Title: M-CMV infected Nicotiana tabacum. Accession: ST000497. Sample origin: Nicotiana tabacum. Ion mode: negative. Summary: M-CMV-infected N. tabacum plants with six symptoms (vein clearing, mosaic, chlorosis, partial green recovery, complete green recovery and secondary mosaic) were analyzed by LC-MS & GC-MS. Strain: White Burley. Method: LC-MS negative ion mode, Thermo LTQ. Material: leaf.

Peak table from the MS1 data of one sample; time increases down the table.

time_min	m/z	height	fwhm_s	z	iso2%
4.18	342.0	1.0e3	2	-	-
4.18	469.3	9.7e2	4	-	-
4.18	487.6	8.0e2	4	-	-
4.19	154.2	4.1e3	3	-	-
4.19	827.3	1.5e3	4	-	-
4.19	532.6	1.4e3	6	-	-
4.19	447.2	9.4e2	2	-	-
4.19	345.2	8.8e2	15	-	-
4.19	870.3	7.8e2	5	-	-
4.19	511.5	7.4e2	3	-	-
4.20	489.4	1.9e3	2	-	-
4.20	763.6	1.2e3	4	-	-
4.20	419.0	8.0e2	9	-	-
4.21	323.2	3.7e3	2	1	-
4.21	153.1	3.1e3	16	-	-
4.21	801.2	1.9e3	2	1	-
4.21	542.8	1.8e3	5	-	-
4.21	499.4	9.1e2	4	-	-
4.21	258.8	8.4e2	8	-	-
4.21	385.1	8.0e2	9	-	-
4.21	679.3	7.9e2	6	-	-
4.21	238.1	7.5e2	12	-	-
4.21	803.4	4.1e3	5	1	-
4.21	822.4	3.8e3	2	1	-
4.21	206.9	1.9e3	12	-	-
4.21	849.3	1.1e3	4	-	-
4.21	623.1	1.1e3	4	-	-
4.21	834.3	7.3e2	9	-	-
4.22	861.9	2.2e3	2	-	-
4.22	585.0	2.2e3	3	-	-
4.23	625.3	1.0e3	6	-	-
4.23	534.2	8.6e2	3	-	-
4.23	427.3	8.6e2	2	-	-
4.24	203.0	2.5e3	2	-	-
4.24	356.8	1.4e3	3	-	-
4.24	264.2	1.1e3	2	-	-
4.24	491.4	1.0e3	6	-	-
4.24	467.4	1.0e3	3	-	-
4.24	626.4	8.5e2	7	1	-
4.24	334.1	7.4e2	4	-	-
